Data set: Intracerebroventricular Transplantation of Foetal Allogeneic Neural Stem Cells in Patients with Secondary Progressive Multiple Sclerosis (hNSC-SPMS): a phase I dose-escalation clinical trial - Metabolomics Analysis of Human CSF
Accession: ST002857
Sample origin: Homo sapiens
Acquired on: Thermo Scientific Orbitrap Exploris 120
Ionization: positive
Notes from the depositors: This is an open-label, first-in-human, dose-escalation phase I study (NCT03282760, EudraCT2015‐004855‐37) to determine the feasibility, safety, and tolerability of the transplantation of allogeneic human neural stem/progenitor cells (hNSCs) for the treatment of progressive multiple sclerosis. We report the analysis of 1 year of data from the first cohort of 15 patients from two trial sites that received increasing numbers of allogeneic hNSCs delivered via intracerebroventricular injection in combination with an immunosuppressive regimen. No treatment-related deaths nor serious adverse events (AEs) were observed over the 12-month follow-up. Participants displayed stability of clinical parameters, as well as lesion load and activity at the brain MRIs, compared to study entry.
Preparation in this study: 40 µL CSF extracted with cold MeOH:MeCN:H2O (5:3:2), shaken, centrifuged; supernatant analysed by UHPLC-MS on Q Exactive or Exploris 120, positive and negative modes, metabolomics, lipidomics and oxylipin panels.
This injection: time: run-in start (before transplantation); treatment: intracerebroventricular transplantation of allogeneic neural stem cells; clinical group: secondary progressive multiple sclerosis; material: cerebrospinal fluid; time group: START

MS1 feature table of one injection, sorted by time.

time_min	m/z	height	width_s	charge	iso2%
2.24	610.185	6.7e4	4	1	-
2.24	503.087	5.7e4	3	-	-
2.24	952.304	5.3e4	3	-	-
2.24	562.129	4.3e4	3	-	-
2.24	98.071	4.2e4	4	-	-
2.24	256.227	4.2e4	1	-	-
2.25	130.533	2.0e5	8	-	-
2.25	411.199	1.2e5	1	-	-
2.25	152.995	4.4e4	8	-	-
2.25	948.198	4.2e4	4	1	-
2.25	406.244	3.8e4	1	-	-
2.25	407.183	5.0e5	1	-	-
2.25	281.138	2.2e5	1	-	-
2.25	505.087	1.3e5	4	1	25
2.25	243.084	7.1e4	1	-	-
2.26	257.115	4.5e5	1	-	-
2.26	371.327	2.5e5	2	1	-
2.26	235.133	1.5e5	1	-	-
2.26	393.309	1.2e5	1	-	-
2.26	518.322	6.7e4	6	-	-
2.26	183.986	5.8e4	2	-	-
2.26	493.043	5.2e4	1	-	-
2.26	557.058	4.3e4	2	-	-
2.26	811.603	4.3e4	7	-	-
2.26	525.162	3.9e4	2	-	-
2.26	299.062	5.4e5	1	-	-
2.26	337.105	4.0e5	1	1	-
2.26	135.003	3.4e5	1	-	-
2.26	281.051	2.3e5	1	-	-
2.26	159.969	2.2e5	2	-	-
2.26	322.078	1.9e5	1	-	-
2.26	180.990	1.6e5	2	-	-
2.26	390.994	1.5e5	1	-	-
2.26	369.012	1.5e5	1	-	-
2.26	315.093	1.4e5	1	-	-
2.26	264.090	1.3e5	1	-	-
2.26	140.068	1.2e5	4	-	-
2.26	186.981	1.1e5	2	-	-
2.26	288.253	1.0e5	1	-	-
2.26	80.948	9.3e4	1	-	-
2.26	300.061	9.1e4	1	-	-
2.26	458.982	8.3e4	1	-	-
2.26	181.988	8.1e4	2	-	-
2.26	410.016	8.0e4	1	-	-
2.26	138.995	6.9e4	2	-	-
2.26	410.039	6.8e4	1	-	-
2.26	301.059	6.6e4	1	-	-
2.26	207.032	5.4e4	1	-	-
2.26	139.963	5.0e4	2	-	-
2.26	405.062	4.5e4	1	-	-
2.26	226.060	4.1e4	1	-	-
2.26	201.991	4.0e4	1	-	-
2.26	437.000	3.9e4	1	-	-
2.26	132.987	3.8e4	2	-	-
2.27	367.246	6.7e5	3	1	-
2.27	236.110	4.6e5	1	-	-
2.27	170.096	2.1e5	2	-	-
2.27	338.074	2.0e5	2	-	-
2.27	339.072	1.8e5	2	-	-
2.27	332.120	1.5e5	1	-	-
2.27	126.103	1.4e5	4	-	-
2.27	329.230	1.2e5	2	-	-
2.27	163.098	8.0e4	2	-	-
2.27	373.256	7.1e4	1	-	-
2.27	113.071	6.6e5	1	-	-
2.27	83.060	5.9e5	1	-	-
2.27	124.087	4.8e5	1	-	-
2.27	99.056	3.5e5	2	-	-
2.27	140.082	2.5e5	4	-	-
2.27	128.118	2.4e5	4	-	-
2.27	87.092	1.6e5	1	-	-
2.27	433.047	1.6e5	1	1	-
2.27	179.154	1.5e5	1	-	-
2.27	327.253	1.3e5	3	1	-
2.27	111.092	1.1e5	4	-	-
2.27	123.079	1.1e5	4	-	-
2.27	307.188	9.0e4	3	-	-
2.27	97.076	6.7e4	4	-	-
2.27	122.071	5.7e4	4	-	-
2.27	362.290	3.8e4	3	-	-
2.28	110.522	4.3e5	6	-	-
2.28	112.018	3.3e5	9	-	-
2.28	299.258	2.3e5	1	-	-
2.28	277.177	1.5e5	1	-	-
2.28	281.248	1.2e5	1	-	-
2.28	415.037	9.3e4	3	1	-
2.28	111.522	6.3e4	6	-	-
2.28	402.358	6.0e4	4	-	-
2.28	237.185	5.1e4	2	-	-
2.28	345.264	4.3e4	2	-	-
2.29	264.035	5.1e5	1	2	-
2.29	361.233	3.9e5	1	-	-
2.29	391.091	3.5e5	1	-	-
2.29	284.549	1.9e5	1	-	-
2.29	481.061	1.7e5	1	-	-
2.29	435.055	1.7e5	1	-	-
2.29	567.062	1.6e5	1	-	-
2.29	512.998	1.1e5	1	-	-
2.29	845.113	1.1e5	2	1	56
2.29	265.034	8.5e4	1	-	-
2.29	840.158	8.0e4	4	1	67
2.29	641.068	7.0e4	2	-	-
2.29	554.024	5.7e4	1	-	-
2.29	90.008	5.1e4	1	-	-
2.29	745.154	4.9e4	1	-	-
2.29	495.022	4.4e4	4	-	-
2.29	242.925	4.0e4	3	-	-
2.29	558.135	4.7e5	1	-	-
2.29	195.102	2.3e5	1	-	-
2.29	323.123	2.2e5	1	-	-
2.29	523.098	2.1e5	1	-	-
2.29	199.169	9.8e4	1	-	-
2.29	534.980	5.0e4	1	-	-
2.29	209.154	5.5e5	1	-	-
2.29	418.244	2.6e5	1	-	-
2.29	373.081	6.3e4	2	-	-
2.29	111.117	4.8e4	2	-	-
2.29	401.217	4.5e4	1	-	-
2.29	511.252	4.2e4	2	-	-
2.29	357.049	4.1e4	1	-	-
2.30	299.062	2.5e5	2	-	-
2.30	182.009	1.9e5	1	-	-
2.30	225.043	1.5e5	1	-	-
2.30	857.186	1.5e5	2	1	64
2.30	248.059	1.1e5	2	-	-
2.30	159.969	1.1e5	4	-	-
2.30	281.051	1.1e5	2	-	-
2.30	322.078	8.3e4	2	-	-
2.30	365.194	7.2e4	2	-	-
2.30	929.266	6.7e4	3	-	-
2.30	852.230	6.6e4	3	1	75
2.30	519.030	5.5e4	1	-	-
2.30	356.069	4.4e4	3	-	-
2.30	211.169	4.2e4	2	-	-
2.30	451.093	4.2e4	1	-	-
2.30	509.074	3.1e5	1	1	20
2.30	355.070	2.0e5	3	-	-
2.30	491.085	1.2e5	2	1	-
2.30	260.018	1.1e5	1	2	-
2.30	99.014	7.9e4	2	-	-
2.30	503.066	6.7e4	1	1	-
2.30	90.008	6.4e4	1	-	-
2.30	163.991	5.5e4	6	-	-
2.31	315.093	3.4e5	1	-	-
2.31	347.183	2.4e5	1	-	-
2.31	691.044	1.3e5	1	-	-
2.31	205.017	1.2e5	6	-	-
2.31	618.101	9.7e4	1	-	-
2.31	316.092	7.9e4	1	-	-
2.31	280.531	6.9e4	1	-	-
2.31	369.027	6.2e4	1	-	-
2.31	468.084	5.7e4	2	-	-
2.31	155.993	4.0e4	4	-	-
2.31	291.196	6.2e5	1	1	-
2.31	276.159	5.1e5	1	-	-
2.31	473.040	2.5e5	2	1	19
2.31	304.894	1.9e5	5	-	-
2.31	451.058	1.6e5	1	1	22
2.31	912.198	1.3e5	7	1	81
2.32	435.212	1.1e5	1	-	-
2.32	324.326	7.4e4	2	1	-
2.32	372.882	7.1e4	5	-	-
2.32	945.200	5.6e4	5	-	-
2.32	90.008	5.0e4	2	-	-
2.32	508.857	4.0e4	5	-	-
2.32	485.113	4.0e5	1	1	-
2.32	427.089	1.1e5	1	-	-
2.32	440.869	7.7e4	5	-	-
2.32	480.157	6.8e4	1	-	-
2.33	357.049	3.2e5	2	-	-
2.33	85.076	2.6e5	2	-	-
2.33	128.118	9.1e4	3	-	-
2.33	359.240	8.3e4	1	-	-
2.33	358.048	5.9e4	2	-	-
2.33	359.046	5.5e4	2	-	-
2.33	375.060	4.6e4	1	-	-
2.33	973.165	4.6e4	3	1	-
2.33	359.029	4.1e4	3	-	-
2.33	361.558	5.4e4	3	2	-
2.34	429.089	6.5e5	1	1	18
2.34	407.183	4.1e5	1	1	-
2.34	83.060	1.8e5	2	-	-
2.34	251.128	1.3e5	1	-	-
2.34	455.160	9.6e4	1	-	-
2.34	555.080	6.6e4	2	-	-
2.34	382.071	5.4e4	2	2	-
2.34	153.113	4.6e4	3	-	-
2.34	644.190	4.1e5	3	1	36
2.34	449.164	3.3e5	1	-	-
2.34	649.145	1.8e5	3	1	33
2.34	332.331	1.7e5	4	1	-
2.34	595.137	1.6e5	3	1	32
2.34	381.261	9.8e4	1	-	-
2.34	717.133	9.3e4	3	1	38
2.34	393.261	8.3e4	4	-	-
2.34	716.194	6.9e4	3	1	48
2.34	653.125	5.4e4	3	1	35
2.34	319.224	5.3e4	6	-	-
2.34	671.127	5.0e4	2	1	-
2.34	656.227	4.3e4	2	1	-
2.34	367.246	3.1e5	1	-	-
2.34	518.296	2.9e5	2	1	-
2.34	309.206	1.7e5	1	-	-
2.34	435.157	7.3e4	1	-	-
2.34	709.091	7.3e4	4	1	48
2.34	972.164	5.1e4	3	-	-
2.34	546.328	3.9e4	2	-	-
2.35	442.259	4.0e5	1	1	-
2.35	397.201	3.8e5	1	-	-
2.35	440.243	1.8e5	1	-	-
2.35	263.128	8.4e4	1	-	-
2.35	197.154	7.1e4	1	-	-
2.35	314.342	6.2e4	6	-	-
2.35	80.050	2.8e5	6	-	-
2.35	121.966	1.1e5	7	-	-
2.35	431.298	8.6e4	1	-	-
2.35	99.014	5.0e4	1	-	-
2.35	859.130	3.8e4	3	1	54
2.36	209.154	4.1e5	1	-	-
2.36	99.055	2.9e5	2	-	-
2.36	387.272	2.0e5	1	-	-
2.36	85.076	4.5e5	1	-	-
2.36	113.071	3.9e5	1	-	-
2.36	343.246	3.7e5	1	-	-
2.36	124.087	3.0e5	1	-	-
2.36	83.060	2.2e5	1	-	-
2.36	243.136	1.8e5	1	-	-
2.36	128.118	1.2e5	1	-	-
2.36	126.103	9.9e4	2	-	-
2.36	87.092	8.7e4	2	-	-
2.36	163.098	7.9e4	3	-	-
2.36	101.071	7.6e4	1	-	-
2.36	111.092	7.3e4	1	-	-
2.36	579.106	7.0e4	3	1	33
2.36	179.093	4.6e4	3	-	-
2.36	95.061	4.4e4	2	-	-
2.36	112.087	3.9e4	3	-	-
2.36	166.097	3.7e4	4	-	-
2.37	267.172	6.6e5	1	1	-
2.37	299.219	4.8e5	1	-	-
2.37	249.185	2.9e5	1	1	-
2.37	608.877	1.3e5	7	-	-
2.37	330.181	1.2e5	1	-	-
2.37	211.109	9.4e4	1	-	-
2.37	939.596	7.2e4	2	1	-
2.37	277.237	6.0e4	1	-	-
2.37	312.230	4.8e4	1	-	-
2.37	744.852	4.3e4	7	-	-
2.37	540.890	1.7e5	8	-	-
2.37	610.185	1.5e5	5	1	29
2.37	472.902	1.2e5	14	-	-
2.37	220.112	9.3e4	1	-	-
2.37	488.873	7.6e4	14	-	-
2.37	556.860	5.3e4	8	-	-
2.37	99.014	4.3e4	1	-	-
2.38	235.169	3.7e5	1	-	-
2.38	241.177	3.2e5	1	-	-
2.38	286.310	6.4e4	2	1	-
2.38	474.940	4.1e4	14	-	-
2.38	653.210	3.9e4	2	1	-
2.38	487.092	4.4e5	1	1	19
2.38	355.284	2.7e5	1	-	-
2.38	145.986	1.3e5	8	-	-
2.38	381.261	1.1e5	1	1	-
2.38	577.106	7.4e4	1	1	-
2.38	277.180	7.0e4	2	-	-
2.38	482.137	5.5e4	1	-	-
2.38	835.124	5.0e4	2	1	39
2.38	762.181	4.4e4	2	1	-
2.38	931.203	4.0e5	4	1	75
2.38	204.138	1.5e5	1	-	-
2.38	623.304	1.4e5	2	1	-
2.38	926.248	1.1e5	1	-	-
2.38	917.153	8.1e4	9	1	54
2.38	632.154	7.5e4	2	-	-
2.38	928.246	7.1e4	2	-	-
2.38	647.392	5.6e4	2	1	-
2.38	745.155	4.8e4	4	1	50
2.39	637.109	4.7e5	2	1	31
2.39	357.300	3.5e5	1	1	-
2.39	339.289	7.2e4	1	-	-
2.39	375.311	6.9e4	1	-	-
2.39	601.255	6.2e4	1	-	-
2.39	669.243	4.9e4	2	-	-
2.39	533.268	4.9e4	1	-	-
2.39	200.201	4.8e4	1	-	-
2.39	737.230	3.7e4	2	-	-
2.39	465.280	2.9e5	2	1	-
2.39	335.219	5.4e4	4	1	-
2.39	427.221	3.9e4	14	-	-
2.40	294.939	5.7e5	9	1	-
2.40	355.070	4.9e5	1	1	-
2.40	406.139	4.8e5	2	1	15
2.40	443.031	4.5e5	2	1	18
2.40	417.345	4.5e5	1	1	-
2.40	415.087	4.2e5	1	1	-
2.40	135.003	3.4e5	1	-	-
2.40	566.889	3.2e5	6	1	-
2.40	433.076	2.7e5	1	1	16
2.40	270.978	2.3e5	1	-	-
2.40	741.196	2.0e5	1	-	-
2.40	427.068	1.9e5	1	-	-
2.40	281.051	1.7e5	1	-	-
2.40	742.196	1.6e5	1	1	-
2.40	547.070	1.4e5	1	-	-
2.40	770.851	1.2e5	5	-	-
2.40	396.070	1.0e5	1	-	-
2.40	80.948	8.4e4	1	-	-
2.40	431.917	8.2e4	5	1	-
2.40	242.532	7.8e4	2	-	-
2.40	683.044	7.0e4	1	-	-
2.40	217.105	7.0e4	15	-	-
2.40	375.095	6.1e4	1	-	-
2.40	600.988	5.7e4	1	-	-
2.40	73.046	4.3e4	1	-	-
2.40	132.987	4.2e4	2	-	-
2.40	136.048	4.1e4	2	-	-
2.40	498.901	5.2e5	6	1	-
2.40	298.082	5.1e5	1	1	11
2.40	149.045	4.1e5	2	-	-
2.40	190.071	3.0e5	2	-	-
2.40	634.876	1.8e5	5	1	-
2.40	702.864	1.8e5	7	1	-
2.40	465.013	1.3e5	2	1	-
2.40	838.839	1.1e5	5	1	-
2.40	322.272	8.4e4	3	-	-
2.40	393.105	7.1e4	1	-	-
2.40	168.055	6.8e4	2	-	-
2.40	431.134	6.4e4	1	-	-
2.40	207.033	5.9e4	1	-	-
2.40	906.826	5.0e4	4	-	-
2.40	357.261	4.8e4	1	-	-
2.40	150.044	4.2e4	2	-	-
2.40	484.058	4.0e4	1	-	-
2.40	624.848	3.8e4	8	-	-
2.41	124.087	4.9e5	1	-	-
2.41	463.264	4.8e5	1	1	-
2.41	113.071	4.4e5	1	-	-
2.41	83.060	3.6e5	2	-	-
2.41	87.092	2.4e5	1	-	-
2.41	599.239	1.2e5	1	-	-
2.41	209.154	1.2e5	1	-	-
2.41	667.227	9.4e4	1	-	-
2.41	206.190	9.3e4	1	-	-
2.41	445.256	8.8e4	1	-	-
2.41	434.169	5.2e4	1	-	-
2.41	299.258	4.7e4	2	-	-
2.41	517.335	4.7e4	2	-	-
2.41	676.865	4.6e4	7	-	-
2.41	701.138	3.9e4	2	-	-
2.41	383.204	4.8e5	1	1	-
2.41	373.295	4.2e5	1	1	-
2.41	407.102	4.2e5	1	1	-
2.41	390.322	3.9e5	1	1	-
2.41	367.246	1.6e5	1	-	-
2.41	927.248	8.2e4	2	1	-
2.41	912.198	8.0e4	2	-	-
2.41	925.271	7.1e4	2	-	-
2.41	361.222	6.4e4	1	-	-
2.41	300.290	4.3e4	2	-	-
2.42	555.080	4.9e5	1	1	18
2.42	239.095	3.3e5	1	-	-
2.42	247.167	1.9e5	8	-	-
2.42	509.074	1.8e5	1	1	-
2.42	221.084	1.5e5	1	-	-
2.42	629.196	1.4e5	2	1	-
2.42	924.271	7.3e4	2	-	-
2.42	577.062	5.6e4	2	-	-
2.42	105.043	4.9e4	6	-	-
2.42	88.509	4.6e4	2	-	-
2.42	713.037	3.7e4	1	-	-
2.42	357.300	2.4e5	2	-	-
2.42	547.059	1.8e5	3	-	-
2.42	776.232	1.1e5	2	1	-
2.42	913.199	9.1e4	2	1	-
2.42	123.964	8.2e4	4	-	-
2.42	103.955	6.1e4	4	-	-
2.42	109.522	6.0e4	2	-	-
2.42	114.073	5.1e4	3	-	-
2.43	558.135	6.7e5	1	-	-
2.43	631.078	3.5e5	1	1	28
2.43	567.061	3.5e5	1	-	-
2.43	560.131	2.5e5	2	-	-
2.43	585.072	2.2e5	1	-	-
2.43	653.060	1.7e5	1	-	-
2.43	507.066	7.5e4	1	-	-
2.43	116.144	4.0e4	2	-	-
2.43	549.056	3.9e4	2	-	-
2.43	623.058	3.9e4	1	-	-
2.43	556.156	5.3e5	1	-	-
2.43	583.093	2.3e5	1	-	-
2.43	558.153	1.2e5	2	-	-
2.43	584.186	8.5e4	2	-	-
2.43	723.357	6.9e4	1	1	-
2.43	597.116	5.8e4	1	-	-
2.43	147.984	1.0e5	2	-	-
2.43	282.279	8.9e4	2	-	-
2.44	770.852	9.6e4	1	-	-
2.44	773.074	9.5e4	1	-	-
2.44	301.059	6.9e4	2	-	-
